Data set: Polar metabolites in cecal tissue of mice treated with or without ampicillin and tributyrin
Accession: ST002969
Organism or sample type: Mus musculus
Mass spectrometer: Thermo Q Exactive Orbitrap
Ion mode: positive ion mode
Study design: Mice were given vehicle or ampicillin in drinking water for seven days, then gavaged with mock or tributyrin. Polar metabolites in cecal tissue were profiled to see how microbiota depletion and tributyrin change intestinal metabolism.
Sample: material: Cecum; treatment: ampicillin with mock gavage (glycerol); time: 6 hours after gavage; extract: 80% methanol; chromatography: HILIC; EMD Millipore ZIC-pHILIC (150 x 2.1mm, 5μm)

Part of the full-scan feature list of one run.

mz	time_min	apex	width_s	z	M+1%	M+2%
475.297	1.87	9.5e5	9	1	31	-
492.323	1.87	7.6e5	9	1	37	-
849.505	1.90	4.9e6	13	1	56	24
867.515	1.90	3.8e6	13	1	57	24
838.557	1.90	3.3e6	13	1	47	25
718.537	1.90	2.5e6	16	1	42	-
720.553	1.90	1.6e6	16	1	40	11
821.531	1.90	1.3e6	15	1	50	26
803.520	1.90	1.1e6	15	1	46	23
385.273	1.93	3.7e6	13	1	28	3
337.273	1.93	9.5e5	15	1	24	-
339.289	1.93	8.9e5	15	1	25	2
836.542	1.93	3.0e6	13	1	52	-
831.495	1.93	1.5e6	15	1	51	23
801.505	1.93	1.2e6	13	1	53	-
819.516	1.93	1.2e6	15	1	49	-
860.542	1.93	8.0e5	13	1	56	-
792.576	1.96	1.6e6	13	1	47	29
790.558	1.96	7.9e5	11	1	52	-
766.559	1.99	7.4e6	13	1	43	12
603.534	1.99	3.9e6	14	1	42	-
749.531	1.99	2.8e6	34	-	-	-
764.544	1.99	1.4e6	11	1	42	-
577.519	2.02	1.8e7	13	1	41	8
575.503	2.02	4.8e6	16	1	43	-
627.534	2.02	1.1e6	18	-	-	-
758.221	2.02	8.3e5	11	-	-	-
759.221	2.02	6.5e5	9	1	78	39
391.284	2.05	1.7e6	12	1	25	-
654.331	2.05	7.6e7	12	1	37	8
637.305	2.05	4.2e7	12	1	36	7
621.310	2.05	2.3e7	11	1	35	8
638.336	2.05	2.2e7	11	1	36	7
663.453	2.05	1.0e7	11	1	44	11
548.300	2.05	8.1e6	12	1	40	8
670.308	2.05	5.3e6	11	1	35	9
680.480	2.05	4.8e6	11	1	44	9
714.605	2.05	4.7e6	11	1	45	11
653.282	2.05	3.6e6	12	-	-	-
670.467	2.05	3.3e6	11	1	44	12
698.498	2.05	2.5e6	11	1	39	9
680.582	2.05	2.1e6	11	1	47	17
601.519	2.05	2.1e6	16	1	44	-
704.582	2.05	1.8e6	11	1	47	-
605.550	2.05	1.5e6	14	1	36	-
742.635	2.05	1.5e6	11	1	49	-
668.545	2.05	1.5e6	9	1	43	21
706.597	2.05	1.3e6	11	1	47	-
615.498	2.05	1.3e6	11	1	49	-
599.503	2.05	1.3e6	16	1	36	-
652.551	2.05	1.2e6	11	1	45	-
713.608	2.05	1.2e6	9	-	-	-
653.441	2.05	9.8e5	11	-	-	-
633.507	2.05	9.7e5	11	1	50	-
647.460	2.05	8.5e5	11	1	60	-
651.536	2.05	8.3e5	14	-	-	-
642.529	2.05	8.3e5	9	-	-	-
678.566	2.05	7.9e5	11	-	-	-
678.331	2.05	7.8e5	12	1	37	-
631.493	2.05	7.0e5	9	1	53	-
607.492	2.05	6.6e5	11	1	40	-
531.274	2.08	1.6e7	12	1	35	7
686.573	2.08	7.1e6	32	1	40	13
610.540	2.08	5.5e6	9	1	43	-
634.540	2.08	4.4e6	11	1	44	-
662.571	2.08	4.1e6	9	1	44	12
636.556	2.08	3.9e6	11	1	42	-
675.675	2.08	3.0e6	7	1	45	-
538.519	2.08	2.6e6	7	1	32	-
674.462	2.08	2.5e6	9	1	47	12
638.571	2.08	2.0e6	11	1	46	-
520.509	2.08	2.0e6	9	1	39	-
628.553	2.08	1.5e6	9	1	57	18
617.513	2.08	1.5e6	11	1	49	-
660.554	2.08	1.3e6	12	-	-	-
612.556	2.08	1.2e6	7	1	33	-
658.542	2.08	1.1e6	14	1	52	-
590.426	2.08	1.0e6	12	1	35	-
608.524	2.08	1.0e6	9	1	46	-
666.530	2.08	1.0e6	9	1	46	-
591.498	2.08	9.1e5	11	1	36	-
548.503	2.08	9.0e5	9	1	36	-
632.524	2.08	8.2e5	12	-	-	-
581.242	2.08	7.8e5	9	-	-	-
551.503	2.08	6.9e5	11	-	-	-
338.341	2.11	1.2e7	7	1	24	3
226.180	2.11	3.0e6	11	1	15	-
244.191	2.11	1.7e6	11	1	13	-
358.277	2.11	6.6e5	7	1	24	-
450.378	2.11	2.2e6	12	1	28	-
458.420	2.11	1.6e6	12	1	34	-
685.577	2.11	1.5e6	34	-	-	-
770.501	2.11	1.2e6	12	1	36	-
634.452	2.11	1.1e6	12	1	53	-
546.400	2.11	9.5e5	14	1	42	-
502.373	2.11	7.7e5	12	1	39	-
780.587	2.11	7.6e5	11	-	-	-
393.286	2.14	2.0e7	14	1	21	3
390.321	2.14	3.6e6	14	1	24	3
376.259	2.14	3.5e6	16	1	23	3
355.284	2.14	2.6e6	14	1	22	2
422.347	2.14	1.7e6	12	1	21	3
330.246	2.14	1.6e6	7	1	20	-
376.342	2.14	1.0e6	9	1	21	-
359.315	2.14	8.9e5	10	1	19	-
387.310	2.14	8.3e5	12	1	21	-
336.326	2.14	7.3e5	12	1	22	-
356.262	2.14	6.9e5	9	1	23	-
593.275	2.14	6.4e6	9	1	36	9
453.167	2.14	1.2e6	10	-	-	-
797.586	2.14	9.6e5	28	-	-	-
678.478	2.14	9.0e5	12	-	-	-
618.414	2.14	7.9e5	9	-	-	-
415.211	2.17	2.9e7	12	1	28	4
432.238	2.17	1.7e7	12	1	25	4
373.295	2.17	2.3e6	14	1	20	2
281.138	2.17	1.8e6	12	1	16	-
135.080	2.17	1.2e6	9	1	9	-
331.284	2.17	1.1e6	12	1	20	-
348.311	2.17	8.9e5	12	1	22	4
834.599	2.17	1.6e7	19	1	46	-
836.613	2.17	8.6e6	19	1	46	-
794.604	2.17	8.5e6	19	1	49	-
832.583	2.17	6.6e6	19	1	52	-
792.588	2.17	6.2e6	16	1	49	-
767.576	2.17	3.8e6	21	-	-	-
790.573	2.17	3.0e6	18	1	62	-
774.541	2.17	2.8e6	16	1	55	-
764.557	2.17	2.4e6	21	-	-	-
818.604	2.17	2.4e6	16	1	51	-
776.556	2.17	2.2e6	21	1	46	-
820.619	2.17	1.7e6	16	1	46	-
797.623	2.17	1.5e6	18	1	44	18
860.614	2.17	1.2e6	14	1	47	-
862.630	2.17	1.1e6	18	1	59	-
822.634	2.17	1.1e6	16	1	52	-
864.645	2.17	1.0e6	19	-	-	-
816.589	2.17	1.0e6	12	-	-	-
822.599	2.17	9.7e5	21	-	-	-
750.542	2.20	6.5e6	25	1	51	-
748.526	2.20	5.7e6	21	-	-	-
838.630	2.20	3.9e6	21	1	54	-
830.568	2.20	3.3e6	19	1	63	-
790.536	2.20	1.2e6	18	1	54	-
778.572	2.20	1.1e6	23	1	62	-
846.441	2.20	1.0e6	9	1	65	-
854.568	2.20	9.5e5	14	1	58	-
856.582	2.20	8.3e5	16	-	-	-
795.571	2.20	6.7e5	25	-	-	-
387.193	2.22	6.5e5	16	1	22	-
796.618	2.26	2.8e6	23	-	-	-
792.551	2.26	1.6e6	23	1	63	-
858.598	2.26	1.1e6	16	1	48	-
810.599	2.29	5.9e7	23	1	51	23
808.583	2.29	3.7e7	21	1	50	-
806.568	2.29	2.9e7	19	1	51	-
780.552	2.29	2.0e7	25	1	48	-
768.588	2.29	8.2e6	19	1	47	-
770.603	2.29	6.6e6	23	1	46	-
766.536	2.29	3.3e6	25	1	51	-
804.553	2.29	2.6e6	19	1	45	-
764.521	2.29	2.3e6	23	1	44	-
796.583	2.29	1.7e6	30	-	-	-
765.561	2.29	1.3e6	19	-	-	-
778.537	2.29	1.1e6	25	1	60	-
730.571	2.29	6.9e5	18	-	-	-
758.568	2.32	2.6e8	25	1	47	-
760.583	2.32	1.7e8	27	1	44	11
786.599	2.32	1.1e8	27	1	47	22
782.568	2.32	1.0e8	25	1	48	-
784.583	2.32	8.6e7	25	1	46	-
756.553	2.32	2.6e7	25	1	43	-
744.589	2.32	1.2e7	28	1	51	-
724.526	2.32	7.0e6	25	1	42	-
746.604	2.32	6.3e6	29	1	40	14
772.583	2.32	5.4e6	27	1	47	-
752.557	2.32	4.6e6	27	1	47	22
768.551	2.32	4.3e6	27	1	61	-
772.619	2.32	3.2e6	27	1	51	-
726.541	2.32	2.5e6	27	-	-	-
722.510	2.32	2.5e6	25	1	44	-
770.566	2.32	2.4e6	23	1	57	-
740.521	2.32	2.3e6	23	1	46	-
743.540	2.32	1.5e6	21	-	-	-
728.557	2.32	1.4e6	36	-	-	-
794.567	2.32	1.3e6	25	-	-	-
798.597	2.32	8.2e5	23	-	-	-
740.557	2.32	8.2e5	23	-	-	-
744.552	2.35	6.9e6	27	1	48	-
742.573	2.35	6.5e6	27	1	45	-
754.537	2.35	2.6e6	21	1	49	-
774.597	2.35	2.3e6	32	1	42	-
840.642	2.35	1.0e6	21	-	-	-
732.552	2.38	3.6e7	25	1	47	16
730.537	2.38	1.0e7	23	1	47	-
746.567	2.38	5.9e6	27	1	43	13
742.537	2.38	2.8e6	23	-	-	-
718.573	2.38	2.4e6	25	-	-	-
728.521	2.38	6.8e5	20	1	42	-
228.196	2.40	3.1e6	16	1	15	1
163.133	2.40	8.7e5	13	1	9	-
706.537	2.41	2.9e6	25	1	45	-
718.536	2.41	1.7e6	27	1	42	-
704.522	2.41	1.7e6	23	-	-	-
716.557	2.41	1.2e6	25	1	48	-
727.546	2.41	1.1e6	29	-	-	-
717.525	2.41	8.2e5	22	-	-	-
738.506	2.41	7.4e5	16	-	-	-
703.545	2.41	6.6e5	16	-	-	-
700.526	2.44	1.2e6	32	1	51	-
716.521	2.47	1.8e6	23	-	-	-
729.560	2.47	7.7e5	27	-	-	-
564.358	2.47	7.7e5	14	1	29	-
705.525	2.47	6.8e5	18	-	-	-
702.541	2.50	1.7e6	20	-	-	-
520.332	2.50	1.5e6	14	-	-	-
627.534	2.53	2.2e6	18	1	44	16
625.518	2.53	8.7e5	18	1	44	-
193.143	2.55	1.1e6	11	1	10	-
476.306	2.56	2.2e6	14	1	22	-
812.544	2.56	1.8e6	20	-	-	-
599.503	2.56	1.3e6	18	1	45	-
814.556	2.56	6.9e5	18	1	42	-
836.542	2.59	2.2e6	22	1	52	-
575.503	2.59	1.9e6	18	-	-	-
678.469	2.59	1.1e6	18	-	-	-
603.534	2.59	1.1e6	20	1	44	-
601.518	2.59	8.7e5	16	1	50	-
577.519	2.59	6.8e5	18	1	44	-
650.438	2.62	3.2e6	18	1	38	-
811.664	2.62	2.2e6	20	1	47	-
835.533	2.62	7.4e5	16	-	-	-
388.254	2.64	9.0e5	14	1	20	-
790.558	2.65	2.2e6	31	1	50	-
852.558	2.65	1.0e6	18	-	-	-
813.681	2.65	1.0e6	36	1	51	-
813.547	2.65	8.7e5	18	-	-	-
576.506	2.65	7.6e5	20	-	-	-
344.228	2.67	1.6e6	11	1	14	2
172.133	2.67	6.7e5	22	1	10	-
729.589	2.68	2.0e6	18	-	-	-
788.544	2.68	1.8e6	18	1	54	-
757.619	2.68	6.8e5	18	-	-	-
219.113	2.70	7.0e5	11	1	13	-
701.558	2.71	5.2e6	16	1	37	-
731.605	2.71	1.6e6	29	1	48	-
300.201	2.73	5.9e6	11	1	13	1
272.131	2.73	3.3e6	11	1	14	4
283.175	2.73	1.9e6	11	1	12	-
703.573	2.74	4.1e7	21	1	43	11
441.201	2.74	3.5e6	11	1	26	6
675.542	2.74	1.7e6	14	1	37	-
689.558	2.74	1.0e6	16	1	48	-
730.596	2.74	9.1e5	18	-	-	-
88.076	2.76	9.1e5	29	1	5	-
100.075	2.76	7.0e5	31	1	7	-
480.404	2.77	6.6e5	11	1	30	-
239.149	2.79	2.9e7	7	1	11	1
192.159	2.79	2.3e7	9	1	9	-
256.175	2.79	1.6e7	7	1	11	1
454.389	2.80	4.8e6	11	1	31	-
476.373	2.80	8.9e5	9	1	30	-
456.405	2.80	8.5e5	12	1	31	-
474.357	2.80	7.2e5	9	1	41	-
606.448	2.80	6.8e5	11	1	37	-
426.357	2.82	1.2e7	9	1	26	-
428.374	2.82	4.2e6	9	1	26	3
448.342	2.83	1.2e7	9	1	31	-
452.373	2.83	7.2e6	9	1	31	-
450.358	2.83	2.8e6	9	1	32	-
446.326	2.83	2.7e6	9	1	20	-
570.356	2.83	6.5e5	9	-	-	-
195.123	2.85	7.0e7	7	1	8	1
400.342	2.85	2.0e7	9	1	25	4
424.342	2.85	8.0e6	9	1	27	-
212.149	2.85	8.0e6	7	1	10	-
114.091	2.85	3.6e6	9	1	6	-
398.326	2.85	3.4e6	9	1	28	-
133.086	2.85	1.8e6	9	1	6	-
200.145	2.85	9.5e5	9	1	12	-
396.311	2.85	9.2e5	9	1	22	-
524.370	2.86	2.0e8	9	1	28	5
520.339	2.86	4.4e7	9	1	29	-
522.355	2.86	4.2e7	9	1	28	-
544.339	2.86	9.7e6	9	1	29	-
526.292	2.86	8.4e6	9	1	31	11
510.355	2.86	7.8e6	9	1	28	5
438.297	2.86	4.0e6	7	1	31	-
480.344	2.86	4.0e6	9	1	25	-
568.339	2.86	3.1e6	9	1	27	-
546.355	2.86	2.3e6	9	1	26	-
508.376	2.86	2.3e6	9	1	31	-
580.433	2.86	1.9e6	14	1	41	-
552.402	2.86	1.9e6	11	1	33	-
530.323	2.86	1.8e6	9	1	36	-
538.386	2.86	1.5e6	9	1	26	-
548.371	2.86	1.4e6	7	1	26	-
550.386	2.86	1.3e6	11	1	32	-
506.360	2.86	1.0e6	9	1	30	-
504.308	2.86	1.0e6	7	-	-	-
508.339	2.86	9.1e5	7	-	-	-
578.417	2.86	7.5e5	9	1	46	-
478.328	2.86	7.3e5	7	-	-	-
468.368	2.86	7.2e5	9	-	-	-
151.096	2.88	2.8e7	9	1	7	1
168.123	2.88	7.1e6	9	1	7	-
372.311	2.88	3.5e6	9	1	24	3
89.059	2.88	2.9e6	9	1	4	1
130.086	2.88	1.2e6	9	1	9	-
370.295	2.88	1.2e6	7	1	24	-
244.191	2.88	7.8e5	9	1	13	-
344.279	2.88	7.6e5	7	1	21	-
496.339	2.88	3.5e8	9	1	28	5
502.292	2.88	2.2e7	9	1	30	3
480.308	2.88	1.7e7	9	1	24	-
482.324	2.88	1.3e7	7	1	24	4
478.292	2.88	6.7e6	7	1	28	-
533.325	2.88	6.3e6	7	1	30	-
466.329	2.88	6.0e6	7	1	24	-
454.292	2.88	6.0e6	7	1	27	-
494.324	2.88	5.5e6	9	1	33	-
482.360	2.88	5.2e6	7	1	22	7
500.276	2.88	5.0e6	9	1	30	-
468.308	2.88	3.4e6	7	1	26	-
480.280	2.88	3.4e6	7	1	32	-
516.298	2.88	2.8e6	7	1	26	-
464.313	2.88	2.7e6	9	1	29	-
498.288	2.88	2.3e6	7	1	27	-
528.310	2.88	2.2e6	9	1	41	-
442.352	2.88	1.9e6	7	1	27	-
542.324	2.88	1.8e6	9	-	-	-
540.365	2.88	1.8e6	7	1	36	-
512.335	2.88	1.5e6	7	1	43	-
440.313	2.88	1.4e6	9	1	21	-
440.337	2.88	1.4e6	7	1	30	-
518.323	2.88	1.3e6	9	1	30	-
452.277	2.88	1.3e6	7	-	-	-
468.345	2.88	1.2e6	9	1	30	-
721.584	2.88	1.1e6	20	-	-	-
444.369	2.88	1.1e6	7	1	31	-
510.392	2.88	1.1e6	11	-	-	-
462.266	2.88	1.1e6	7	1	31	-
494.361	2.88	1.1e6	9	1	18	-
601.334	2.88	8.1e5	9	-	-	-
666.433	2.88	6.5e5	7	-	-	-
198.052	2.91	1.1e6	14	-	-	-
239.139	2.91	9.2e5	9	1	13	-
181.026	2.91	8.6e5	14	-	-	-
563.265	2.91	3.9e6	9	1	39	10
526.313	2.91	1.5e6	9	1	38	-
719.570	2.91	9.7e5	23	-	-	-
556.342	2.91	8.7e5	7	1	33	-
556.296	2.91	8.4e5	7	-	-	-
546.322	2.91	7.7e5	11	1	35	-
554.324	2.91	7.2e5	9	-	-	-
566.453	2.91	6.7e5	11	-	-	-
260.185	2.94	1.3e6	9	1	14	-
255.065	2.94	9.8e5	18	1	16	-
608.464	2.94	1.3e6	21	1	39	-
298.097	2.97	8.2e5	11	1	13	4
104.070	3.03	3.0e6	38	-	-	-
212.095	3.03	2.3e6	33	1	7	4
171.113	3.03	1.7e6	27	1	9	-
134.081	3.03	9.0e5	81	-	-	-
90.091	3.03	6.5e5	289	-	-	-
194.084	3.06	6.7e5	33	1	9	-
100.112	3.12	6.5e5	112	-	-	-
167.093	3.55	1.0e6	79	1	8	-
271.060	3.61	2.3e6	18	1	16	-
86.096	3.64	9.4e5	242	-	-	-
100.075	3.86	6.5e5	72	1	6	-
153.066	3.98	9.5e5	86	1	8	-
627.534	4.05	2.8e6	35	1	45	-
272.131	4.13	9.2e5	20	1	14	5
625.518	4.14	9.1e5	33	-	-	-
599.503	4.20	1.3e6	33	-	-	-
603.534	4.23	1.1e6	39	1	47	-
601.518	4.23	8.1e5	35	1	45	-
255.065	4.26	3.0e6	20	1	16	1
144.982	4.29	8.4e5	18	1	4	42
836.541	4.35	2.0e6	39	1	56	-
575.503	4.35	1.8e6	35	1	40	-
852.558	4.35	9.1e5	33	1	46	-
577.519	4.38	6.6e5	39	1	43	-
838.555	4.41	7.5e5	39	1	41	-
812.542	4.51	1.4e6	37	1	52	-
104.107	4.62	1.6e6	214	-	-	-
448.342	4.63	9.3e5	22	-	-	-
426.357	4.72	1.1e6	18	1	30	-
424.342	4.75	1.4e6	13	1	30	-
202.180	4.75	9.7e5	18	1	12	-
568.339	4.75	7.5e5	14	1	37	-
546.355	4.75	7.0e5	13	1	32	-
400.342	4.78	4.6e6	13	1	26	3
398.326	4.78	1.0e6	11	1	25	-
524.370	4.78	5.5e7	14	1	29	5
522.355	4.78	1.3e7	13	1	32	-
544.339	4.78	2.8e6	11	1	26	-
542.323	4.78	7.0e5	11	1	29	-
123.055	4.81	4.3e7	9	1	7	-
